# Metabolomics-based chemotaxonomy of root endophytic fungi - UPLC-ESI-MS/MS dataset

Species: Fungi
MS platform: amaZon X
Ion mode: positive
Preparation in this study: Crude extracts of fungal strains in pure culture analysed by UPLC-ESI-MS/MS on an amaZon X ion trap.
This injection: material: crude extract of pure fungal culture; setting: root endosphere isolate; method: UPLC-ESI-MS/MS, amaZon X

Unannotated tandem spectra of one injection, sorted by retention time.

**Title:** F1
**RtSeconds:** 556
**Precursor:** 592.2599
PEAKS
    207.0376,1000
    412.9951,958
    412.2460,211
    208.1033,131
    395.0464,127
    413.7095,107
    367.0626,104
    414.0320,54
    395.9083,27
    191.0878,25
    349.1132,24
    368.0575,23
    394.7490,21
    175.0009,14
    554.2413,13
    189.1088,12
    177.0200,10
    323.0513,10

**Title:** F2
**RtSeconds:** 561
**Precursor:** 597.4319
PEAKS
    391.1712,1000
    579.1025,573
    375.1450,297
    392.1292,270
    435.0276,169
    229.0165,149
    535.1888,116
    191.0423,109
    373.1278,88
    202.9995,78
    580.0794,75
    185.0896,68
    553.1202,61
    436.0826,32
    568.1134,24
    390.1443,23
    359.1111,23
    581.1649,21
    192.0733,20
    376.2672,20
    281.2770,20
    374.0924,19
    554.2249,18
    230.0178,17
    507.2679,17
    317.0933,17
    567.1801,17
    522.0848,16

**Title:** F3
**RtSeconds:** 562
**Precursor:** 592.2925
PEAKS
    412.9624,1000
    207.0527,968
    395.0414,156
    413.9937,127
    367.0757,87
    208.0385,84
    411.8932,77
    396.0042,66
    229.0058,44
    575.2384,40
    573.0395,39
    355.1850,39
    191.0014,32
    565.7151,30
    559.1120,27
    396.6507,26
    368.0690,24
    451.3436,24
    375.1684,23
    561.0386,22
    555.2004,22
    556.3228,20
    560.1101,19
    349.0740,19
    474.3038,17
    461.1849,16
    574.2410,15
    192.0851,14

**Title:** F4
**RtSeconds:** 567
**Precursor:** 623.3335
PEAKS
    423.1989,1000
    551.1385,559
    569.1303,450
    495.2084,398
    477.1978,354
    369.1032,278
    424.2047,224
    552.1379,187
    570.1392,155
    441.1123,145
    496.1682,109
    604.1901,101
    478.1902,77
    295.0800,68
    370.0703,65
    604.9871,65
    351.1957,53
    553.1377,41
    393.1466,40
    425.7415,35
    206.9210,35
    191.0842,33
    601.3794,33
    416.3677,33
    328.0900,33
    302.9440,32
    597.2117,29
    474.2407,28

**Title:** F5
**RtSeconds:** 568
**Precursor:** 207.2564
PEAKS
    189.0670,1000
    177.0310,614
    131.0958,481
    192.9829,322
    187.0973,295
    188.0841,201
    121.0943,177
    179.1778,146
    191.9901,146
    147.0820,137
    105.0842,100
    163.1194,96
    135.1127,75
    133.1148,73
    189.9890,51
    178.0487,31

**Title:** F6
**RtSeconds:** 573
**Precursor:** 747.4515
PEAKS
    509.0586,1000
    303.0772,352
    467.0750,303
    510.0569,252
    477.0456,230
    468.1207,57
    304.0692,56
    478.0370,55
    445.0319,54
    511.0396,24
    271.0236,19
    745.0838,13
    446.0480,12

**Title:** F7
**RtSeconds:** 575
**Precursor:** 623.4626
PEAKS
    423.1686,1000
    551.1628,756
    604.1714,702
    369.0771,629
    398.1039,592
    590.1038,500
    606.1655,488
    607.2537,468
    591.1473,452
    495.2000,428
    513.0645,399
    478.3100,381
    570.0721,374
    593.1348,364
    397.0618,345
    569.1368,343
    305.1065,334
    594.9652,334
    607.0565,326
    605.2306,316
    207.0730,313
    387.0300,307
    417.2801,305
    499.1439,302
    496.1540,295
    617.9282,262
    577.0170,254
    579.0205,245

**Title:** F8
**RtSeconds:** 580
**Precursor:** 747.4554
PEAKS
    509.0667,1000
    477.0773,281
    510.0685,234
    303.0587,130
    467.0865,92
    445.0670,63
    478.0310,58
    511.0301,28
    304.0949,24
    468.0577,20
    479.0594,17
    727.2005,13
    713.2753,13
    745.2813,13
    446.0267,11
    728.3733,10

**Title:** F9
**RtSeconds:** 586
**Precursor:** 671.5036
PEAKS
    391.1158,1000
    433.1499,466
    392.1121,170
    434.1340,95
    401.1382,69
    501.3593,64
    207.0349,63
    260.2617,48
    653.2040,39
    465.2514,32
    654.3159,27
    393.1081,21
    669.2809,20
    403.0923,20
    652.2057,20
    653.4605,19
    302.9974,16
    465.9896,16
    448.2734,15
    229.1074,14
    447.1129,14
    624.0212,14
    640.1779,12
    453.1369,12
    467.1415,12
    607.1713,11
    502.1882,11
    641.9704,10

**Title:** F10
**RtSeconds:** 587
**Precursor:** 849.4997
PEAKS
    659.0790,1000
    643.0822,347
    453.0820,314
    660.0632,297
    641.1000,172
    435.0585,132
    644.0943,86
    454.0791,71
    569.0823,57
    642.1416,49
    661.0967,45
    625.0168,42
    437.0711,35
    817.1548,29
    805.0779,28
    581.0541,28
    436.0822,23
    626.1001,21
    806.1696,21
    831.2520,20
    627.0687,18
    645.1067,17
    818.3509,17
    657.0779,16
    414.0406,15
    455.0805,15
    451.0919,15
    619.4878,15

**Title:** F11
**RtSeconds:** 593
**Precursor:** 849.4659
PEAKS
    659.0769,1000
    846.4447,988
    643.1021,434
    660.0837,384
    453.1399,352
    847.4147,347
    569.1356,338
    845.4641,256
    817.1721,157
    641.0701,146
    435.0796,129
    570.1334,110
    330.3012,104
    566.1422,101
    567.1467,94
    565.1486,86
    625.0306,85
    831.1122,78
    642.1437,68
    815.1480,67
    829.3794,66
    644.0612,64
    715.1368,60
    437.0601,59
    814.1979,54
    843.2278,52
    568.1647,48
    830.1652,47

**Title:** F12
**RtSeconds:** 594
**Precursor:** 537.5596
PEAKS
    229.0423,1000
    207.0692,775
    481.0768,771
    425.1950,631
    405.2393,588
    519.1930,523
    465.1878,430
    287.1504,423
    303.1287,396
    331.2062,346
    520.3600,345
    313.1583,341
    445.1148,331
    271.1177,309
    518.2188,276
    507.1488,269
    199.0874,236
    243.0819,230
    317.1521,191
    521.2408,188
    505.1880,180
    294.2578,176
    389.2430,173
    203.0136,168
    171.0730,162
    486.0988,147
    381.3390,145
    288.1490,143

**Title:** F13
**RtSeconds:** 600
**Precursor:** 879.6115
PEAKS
    673.0746,1000
    453.0869,380
    674.0987,320
    655.0761,219
    659.0582,193
    435.0953,110
    467.0576,87
    454.0647,86
    641.0213,76
    657.0148,72
    835.1177,60
    660.0396,58
    656.1011,56
    611.0450,50
    675.0965,49
    849.1173,36
    436.0616,35
    658.0651,32
    836.0944,29
    468.0615,28
    861.1063,28
    451.0912,26
    415.0150,26
    642.0056,23
    671.9528,22
    877.1952,19
    455.0812,18
    857.1457,16

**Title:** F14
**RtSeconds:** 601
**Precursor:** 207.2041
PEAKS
    135.1156,1000
    192.2093,647
    189.0535,468
    131.1081,400
    148.0525,342
    190.0845,321
    179.0518,272
    164.1181,248
    177.1143,244
    149.0224,233
    176.9305,179
    180.0218,179
    133.0841,144
    163.9279,110
    121.1098,53

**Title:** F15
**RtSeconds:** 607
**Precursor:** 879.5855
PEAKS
    673.0724,1000
    674.0516,353
    453.0913,326
    655.0762,226
    659.0736,213
    435.0312,99
    454.1145,91
    657.0292,79
    671.4255,79
    656.0534,71
    641.0560,63
    660.0598,62
    675.0109,59
    467.0574,59
    611.0166,39
    877.1388,35
    847.0770,33
    436.0697,27
    862.1635,27
    658.0910,25
    619.7538,24
    468.0887,22
    597.0537,22
    835.1272,22
    642.1028,21
    449.1160,21
    836.1823,20
    414.9330,18

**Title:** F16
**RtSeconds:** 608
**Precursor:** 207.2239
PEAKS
    149.0365,1000
    150.1087,310
    177.1792,137
    188.9794,121
    131.0258,113
    153.0674,95
    193.0530,80
    175.1723,67
    191.9772,39
    119.0844,37

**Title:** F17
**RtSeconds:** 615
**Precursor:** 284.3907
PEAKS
    265.1129,1000
    247.1248,643
    249.1197,473
    171.1469,469
    136.0840,423
    262.8343,384
    239.0897,366
    227.0642,333
    267.0944,321
    256.0531,293
    157.1275,261
    202.0216,240
    256.8970,231
    139.1461,219
    159.2093,214
    268.2404,198
    266.1784,189
    183.9598,155
    207.2092,139
    261.8657,124
    198.0222,110
    227.2082,85
    188.9573,84
    155.0537,72
    279.9865,39
    167.0424,33
    175.1671,31
    183.1349,23

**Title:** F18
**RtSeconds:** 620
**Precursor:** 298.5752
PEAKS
    280.2880,1000
    180.0389,594
    217.9907,345
    296.2931,332
    268.1874,298
    278.0253,274
    277.2462,262
    181.1469,237
    186.9594,229
    175.0843,223
    281.0847,220
    279.1470,215
    282.1050,201
    270.2404,186
    164.0840,182
    264.1774,133
    296.7156,128
    255.2088,125
    278.2518,64
    139.1769,58
    109.1398,56
    111.0528,40

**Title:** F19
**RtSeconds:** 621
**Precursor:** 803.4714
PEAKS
    597.1222,1000
    579.1094,562
    598.1418,263
    391.1644,197
    580.1571,175
    581.1395,113
    535.1904,108
    801.1832,83
    453.0650,64
    582.1286,55
    375.1049,46
    759.1093,45
    435.0735,40
    599.0857,39
    537.1979,35
    760.2101,33
    536.2185,33
    392.1739,31
    389.1380,27
    229.0662,27
    641.0003,24
    769.2513,23
    785.2012,23
    376.1828,19
    417.0135,18
    773.1808,17
    599.2490,16
    674.9222,15

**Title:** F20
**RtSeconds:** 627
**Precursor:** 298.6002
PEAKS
    280.0535,1000
    279.2732,686
    279.8096,175
    208.9594,138
    198.9906,110
    281.2069,107
    120.1160,85
    239.1763,56
    252.9549,26
    177.1671,20
    254.9492,14
    153.0417,12

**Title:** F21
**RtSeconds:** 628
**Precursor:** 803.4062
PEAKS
    597.1506,1000
    579.1440,720
    601.2080,497
    401.1957,449
    729.1702,306
    598.1676,295
    529.1572,284
    755.1600,270
    535.1729,217
    785.2367,215
    580.0901,211
    783.3690,191
    801.2517,186
    784.4589,127
    391.1803,126
    581.1432,122
    771.2350,119
    435.0513,107
    329.1415,105
    782.5559,102
    757.1133,98
    730.2512,97
    402.2024,93
    453.0629,91
    596.2709,90
    756.1287,88
    595.1434,86
    436.0912,84

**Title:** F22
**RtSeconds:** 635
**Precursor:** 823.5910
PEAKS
    411.2343,1000
    803.3903,813
    821.4656,705
    617.2174,694
    804.2133,587
    543.2087,559
    615.3637,539
    623.2358,537
    616.9518,492
    805.0081,397
    806.2160,381
    792.1830,362
    804.3898,352
    776.9460,343
    791.1792,338
    678.1795,314
    677.2997,302
    775.0008,297
    771.0789,292
    751.2339,289
    789.1946,288
    663.1448,277
    769.2312,276
    616.1347,273
    763.0063,273
    790.1504,269
    616.4710,266
    770.1595,264

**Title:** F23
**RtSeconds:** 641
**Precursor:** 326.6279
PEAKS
    186.2147,1000
    296.3054,816
    297.3247,161
    187.2027,111
    185.1597,40
    184.1607,32
    279.0560,20
    309.1527,17
    276.7736,17
    220.1781,11
    295.1438,11
    298.9963,11

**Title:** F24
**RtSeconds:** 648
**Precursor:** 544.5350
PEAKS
    377.3271,1000
    378.3337,286
    393.2893,180
    411.2790,126
    529.2482,85
    175.1140,74
    394.2574,61
    526.2996,58
    412.2538,57
    527.3217,53
    251.1750,47
    269.2299,30
    525.2872,29
    189.0644,28
    375.2856,28
    171.1496,25
    241.1560,25
    267.2424,24
    239.0986,23
    379.3427,21
    173.1267,21
    524.5399,21
    240.1011,20
    201.2135,20
    233.1172,19
    351.2594,18
    216.9593,18
    197.0784,17

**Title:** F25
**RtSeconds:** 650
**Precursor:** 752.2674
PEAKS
    377.3076,1000
    717.4562,484
    734.3507,258
    733.1777,228
    471.2023,208
    375.2470,203
    732.1501,191
    735.3876,188
    453.1038,177
    545.2286,138
    718.2734,134
    732.5594,134
    720.4141,101
    546.2320,97
    529.1926,97
    750.3552,90
    705.0350,90
    547.2651,88
    733.4005,88
    544.1377,87
    659.0276,86
    719.1318,86
    725.3220,83
    738.2383,77
    721.2365,73
    376.3042,71
    526.2712,71
    687.1160,71

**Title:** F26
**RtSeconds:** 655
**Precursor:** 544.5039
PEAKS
    377.2893,1000
    378.2854,296
    527.2253,279
    526.2936,271
    411.1877,242
    529.1259,215
    393.2991,192
    525.2141,173
    207.0647,153
    175.2050,120
    339.1923,97
    528.2877,96
    394.3053,96
    445.1327,90
    511.1882,89
    369.2653,81
    520.2842,81
    485.0723,76
    501.0714,75
    410.3165,75
    402.0368,73
    189.1309,73
    481.1643,69
    379.4343,68
    498.2448,66
    267.0950,64
    541.5741,63
    228.9936,62

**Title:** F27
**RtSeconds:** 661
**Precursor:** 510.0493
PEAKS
    377.2979,1000
    378.3322,319
    375.2855,215
    383.3488,50
    376.2456,46
    492.3467,36
    479.1930,32
    429.3912,25
    207.0865,24
    493.2989,22
    490.9861,20
    171.0433,19
    495.2766,19
    508.2548,19
    298.9911,18
    303.1057,17
    255.1204,16
    477.2948,16
    465.2563,16
    462.1146,15
    327.0732,15
    376.4010,14
    249.0443,14
    468.6796,13
    487.9763,13
    413.4906,13
    494.1234,13
    393.2893,12

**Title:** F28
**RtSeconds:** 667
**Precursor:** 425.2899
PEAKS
    365.1859,1000
    366.1749,223
    407.2975,213
    281.1159,102
    408.3028,64
    309.1085,35
    367.1616,32
    207.0274,28
    369.1033,25
    327.0826,25
    268.1899,14
    282.0735,13
    225.0908,13
    265.0852,12
    405.2722,12
    227.1341,12
    215.0889,11

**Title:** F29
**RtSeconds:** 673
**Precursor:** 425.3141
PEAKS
    365.1640,1000
    407.2526,700
    366.1773,264
    389.2708,246
    408.2758,193
    281.1452,176
    265.1078,91
    379.2866,88
    390.2981,79
    337.2039,75
    309.1606,67
    405.2220,60
    393.3060,59
    406.2435,56
    327.1657,48
    341.1970,46
    388.2461,46
    325.2345,45
    227.0798,44
    269.0673,42
    362.2124,42
    210.9827,40
    409.1081,40
    290.2269,39
    283.1551,38
    163.2121,38
    285.2120,38
    354.2052,37

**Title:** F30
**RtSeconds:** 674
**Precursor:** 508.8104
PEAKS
    375.2883,1000
    377.2819,488
    376.2857,263
    335.2640,180
    253.2170,65
    251.1250,60
    211.0957,33
    349.3031,13
    423.1854,13
    469.0076,12
    283.1458,11
    239.1567,11
    376.8897,11
    463.1655,11

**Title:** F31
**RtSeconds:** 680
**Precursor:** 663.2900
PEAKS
    607.2880,1000
    551.2023,666
    481.2090,494
    643.2437,445
    543.4140,390
    608.3042,375
    455.2669,348
    646.2238,313
    645.2718,287
    629.1433,262
    439.2180,247
    661.3214,232
    495.2928,230
    644.2951,227
    552.2766,202
    549.2885,190
    378.3451,181
    482.1987,175
    630.1737,166
    647.2691,159
    395.2771,154
    285.0932,152
    631.1770,148
    632.1752,142
    336.1476,137
    289.0735,130
    499.3169,129
    600.1228,114

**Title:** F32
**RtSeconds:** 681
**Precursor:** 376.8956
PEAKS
    171.1147,1000
    159.1190,965
    157.0990,728
    197.1262,467
    251.1287,459
    253.1462,410
    293.1993,251
    185.1305,162
    172.1833,162
    223.1291,160
    160.1978,127
    249.1876,121
    142.1175,112
    209.1552,110
    129.0981,106
    183.1091,93
    237.1094,90
    158.0852,77
    211.0966,77
    279.1566,76
    143.0613,75
    195.0863,74
    199.2215,69
    265.0939,67
    225.0647,62
    283.2353,59
    141.1327,59
    252.1358,52

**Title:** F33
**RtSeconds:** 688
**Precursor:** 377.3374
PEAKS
    251.1408,1000
    293.1757,351
    157.1402,343
    307.2131,304
    197.1471,289
    253.1722,230
    209.1367,227
    211.1330,212
    195.1029,203
    252.1917,200
    223.1610,190
    249.1533,162
    171.1646,154
    159.1561,139
    183.1256,138
    237.1982,137
    265.1907,120
    155.1572,110
    213.1526,108
    199.1571,103
    142.1494,94
    169.1218,94
    305.1753,93
    145.1492,93
    279.1761,91
    185.1566,88
    225.1593,76
    239.1696,75

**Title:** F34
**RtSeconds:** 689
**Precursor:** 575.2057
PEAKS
    393.1590,1000
    377.2956,746
    542.2170,717
    559.2606,645
    543.2155,620
    557.2904,603
    541.1152,529
    409.2663,512
    556.4196,428
    558.2791,418
    556.1385,401
    302.9579,301
    433.1617,296
    555.2750,283
    529.1236,279
    425.2073,265
    378.3130,252
    397.2054,249
    532.1981,247
    389.1578,238
    448.2007,234
    554.9974,232
    207.1431,231
    503.1877,225
    391.2996,221
    528.2563,218
    395.2788,209
    475.2761,209

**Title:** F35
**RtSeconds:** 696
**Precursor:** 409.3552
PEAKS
    267.1563,1000
    268.1134,728
    269.1718,579
    391.2299,365
    211.1125,246
    351.2645,214
    392.2489,210
    389.2612,193
    283.1716,164
    321.2044,149
    307.1534,140
    213.1576,126
    263.1745,98
    265.1732,91
    173.1316,88
    253.1960,87
    309.1401,87
    251.1218,84
    289.1331,83
    390.1488,83
    239.1376,82
    295.1383,78
    297.2120,76
    227.0818,71
    333.2625,66
    195.1547,64
    249.0336,64
    212.1805,63

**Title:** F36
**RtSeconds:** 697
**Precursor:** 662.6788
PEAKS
    549.2556,1000
    551.2440,553
    336.1624,546
    607.2850,463
    449.2350,306
    550.1863,243
    458.3787,236
    645.3256,168
    644.2711,161
    629.2708,150
    337.1537,143
    643.2026,132
    630.2410,112
    552.2380,104
    643.4514,101
    543.2756,99
    646.2322,96
    450.1980,91
    608.2911,83
    631.1187,77
    467.1479,75
    236.1001,69
    438.2380,68
    465.1132,64
    218.1693,63
    544.3208,61
    516.2104,58
    521.2449,55

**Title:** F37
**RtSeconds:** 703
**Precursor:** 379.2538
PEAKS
    253.2037,1000
    309.2332,906
    295.2188,804
    145.1426,377
    254.2042,213
    239.1762,205
    185.1776,188
    213.1671,184
    199.1685,181
    267.1793,176
    296.1943,176
    281.1827,169
    159.1469,166
    201.1469,151
    255.1656,146
    310.2406,136
    157.1406,134
    225.1815,132
    271.2075,124
    323.2343,124
    283.2072,121
    227.1496,106
    171.1184,104
    215.1569,103
    187.1729,102
    293.1717,96
    173.1947,91
    197.1640,90

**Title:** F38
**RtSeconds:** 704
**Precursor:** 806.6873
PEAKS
    645.2274,1000
    646.2328,613
    384.1299,574
    545.1902,239
    385.1280,179
    546.2282,135
    647.2943,103
    402.2220,56
    266.0465,52
    547.1869,35
    386.1583,27
    764.4189,27
    787.3486,20
    403.1527,19
    563.2014,18
    244.1321,16
    788.4366,16
    267.1507,15
    284.0731,14
    561.2026,14
    285.1472,10

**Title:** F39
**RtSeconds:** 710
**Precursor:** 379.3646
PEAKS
    253.1494,1000
    309.2302,982
    295.2110,853
    199.1117,302
    145.1324,270
    323.2234,240
    159.0804,188
    213.1557,188
    269.1887,187
    293.1882,179
    296.2081,172
    185.1411,166
    281.2931,162
    255.2486,151
    283.1925,144
    215.1592,127
    310.2016,120
    173.1374,119
    254.1968,112
    239.1631,111
    267.1469,111
    241.1233,110
    157.1330,96
    125.1432,95
    161.1471,93
    201.1998,93
    171.1969,92
    297.3023,89

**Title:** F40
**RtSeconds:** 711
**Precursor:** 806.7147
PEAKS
    645.2451,1000
    646.2043,599
    384.1334,512
    545.2025,230
    385.1245,173
    546.2517,130
    601.2423,114
    788.2198,86
    386.1747,76
    647.1949,72
    772.3904,69
    786.2856,60
    787.1494,60
    789.4706,59
    599.5139,54
    600.3357,52
    266.1766,50
    775.1496,45
    789.1775,45
    267.1010,45
    787.4625,40
    772.7405,40
    773.4738,38
    763.2276,38
    569.1793,37
    623.4275,34
    402.1359,33
    581.3024,33

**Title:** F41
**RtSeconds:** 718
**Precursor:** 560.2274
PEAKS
    427.2643,1000
    542.2318,808
    543.2510,439
    391.3048,327
    409.2727,308
    541.2438,303
    428.3142,238
    375.3279,224
    393.2606,179
    383.2899,171
    516.2546,156
    401.3080,156
    540.3284,153
    249.1127,150
    540.1096,135
    394.2822,131
    402.3002,129
    381.3751,127
    518.2148,126
    392.3467,124
    425.1796,123
    381.1833,116
    528.1636,114
    527.2050,113
    257.0075,103
    303.1414,99
    363.2113,96
    285.2105,94

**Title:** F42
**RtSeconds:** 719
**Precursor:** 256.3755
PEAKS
    237.1725,1000
    199.0958,563
    171.1770,401
    159.0547,378
    214.0970,364
    239.0105,339
    185.1260,280
    200.1449,210
    238.1586,193
    107.1155,188
    227.1779,183
    213.1132,179
    122.1232,171
    187.0275,164
    145.1128,163
    142.9900,159
    138.9284,151
    157.1231,151
    133.0219,145
    197.0868,133
    161.1154,128
    173.0588,123
    109.0528,114
    201.2119,109
    220.1779,106
    155.0842,105
    130.1383,104
    215.1917,102

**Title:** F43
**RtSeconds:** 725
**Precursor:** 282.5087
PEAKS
    247.2247,1000
    265.2323,777
    149.1525,153
    248.2208,151
    163.1238,128
    266.2349,122
    135.1327,93
    191.1702,83
    177.1781,83
    198.1888,63
    137.1512,60
    139.1706,57
    151.1944,45
    170.1407,38
    153.0825,33
    128.1239,31
    107.1232,29
    181.1070,27
    156.1416,25
    184.2303,24
    142.1152,24
    125.1347,23
    264.2653,23
    195.1730,20
    205.2284,17
    155.0949,15
    127.0657,15
    192.2315,14

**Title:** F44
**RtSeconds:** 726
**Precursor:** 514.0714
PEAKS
    381.3022,1000
    255.1943,394
    382.2930,324
    379.2755,91
    312.2296,69
    379.9380,59
    256.1227,59
    297.2523,56
    497.2705,54
    380.2470,43
    311.2214,42
    369.1082,41
    191.1166,33
    412.8036,33
    246.9428,32
    201.0694,31
    353.0756,28
    495.2969,28
    291.2101,28
    223.2178,27
    258.0823,25
    319.0912,25
    496.4069,25
    273.2023,25
    480.2301,24
    483.2633,24
    303.1524,23
    498.4193,23

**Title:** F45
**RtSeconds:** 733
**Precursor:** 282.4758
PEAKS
    247.2258,1000
    265.2282,943
    149.1283,202
    135.1205,156
    163.1757,153
    191.1717,129
    121.1423,121
    177.1523,96
    137.1655,61
    155.0187,57
    165.1676,57
    264.3307,54
    151.1854,53
    109.1355,52
    195.1707,44
    226.1852,41
    248.1486,40
    107.1438,38
    139.1565,38
    266.2386,37
    125.1508,35
    181.1553,33
    183.1664,30
    150.1356,28
    167.1757,27
    212.2564,27
    153.1185,27
    114.1128,26

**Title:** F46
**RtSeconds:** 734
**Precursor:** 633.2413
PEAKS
    601.2528,1000
    602.2160,375
    603.2434,72
    303.0509,33
    570.2152,19
    569.3191,19
    335.2352,16
    321.0173,15
    599.2606,14
    353.2031,13
    613.2463,11

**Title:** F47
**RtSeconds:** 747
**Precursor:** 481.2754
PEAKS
    435.3329,1000
    465.2350,512
    355.1719,484
    283.1489,371
    463.3152,329
    436.3416,297
    431.2185,250
    464.2771,199
    447.2523,159
    407.1264,156
    413.0647,150
    479.3643,147
    449.2605,145
    440.0119,143
    404.1390,129
    464.5301,125
    461.4306,125
    462.3403,124
    437.3541,121
    169.0497,110
    373.2021,101
    427.3127,101
    356.1936,96
    445.2929,93
    374.4576,91
    239.1315,91
    357.1830,89
    461.2032,87

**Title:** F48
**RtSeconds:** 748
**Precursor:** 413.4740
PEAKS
    394.3515,1000
    396.4560,888
    395.3182,590
    207.0552,344
    240.2614,274
    394.8332,221
    392.0837,192
    244.9625,154
    337.3656,133
    355.1097,106
    191.9901,103
    349.1701,92
    378.3909,92
    212.2433,87
    353.1580,83
    269.1781,81
    382.2648,80
    368.2811,79
    363.3956,77
    385.2435,76
    317.2107,76
    303.0815,75
    366.2289,74
    283.9601,73
    175.0216,70
    255.1119,70
    363.1759,69
    173.0533,68

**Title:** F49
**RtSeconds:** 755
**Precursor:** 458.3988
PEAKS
    366.4027,1000
    367.4413,403
    439.2858,320
    441.2621,283
    440.3317,277
    212.2660,163
    425.2743,141
    413.1527,87
    228.8822,83
    411.2817,74
    207.0064,65
    412.3012,64
    397.3116,61
    398.1378,59
    423.2987,56
    297.2818,56
    377.1509,56
    399.1778,54
    339.2344,53
    369.1932,52
    421.3116,50
    243.0717,48
    396.0929,48
    261.0629,47
    400.3459,45
    191.0173,44
    408.3891,43
    415.3294,41

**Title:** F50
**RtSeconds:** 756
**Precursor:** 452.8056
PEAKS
    312.3629,1000
    313.3328,221

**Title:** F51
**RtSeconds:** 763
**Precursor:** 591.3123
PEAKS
    411.3047,1000
    589.3522,794
    553.3264,644
    554.3998,404
    412.4015,386
    573.3785,228
    429.3742,213
    559.2115,135
    555.3815,131
    574.3055,113
    572.3318,94
    313.1963,84
    548.3315,81
    545.2498,71
    303.0214,70
    557.2531,70
    558.2515,70
    321.1487,68
    561.2319,66
    207.0696,61
    490.3502,60
    333.3558,58
    430.3632,55
    546.1659,53
    563.2449,53
    544.0988,52
    574.9520,52
    493.1460,51
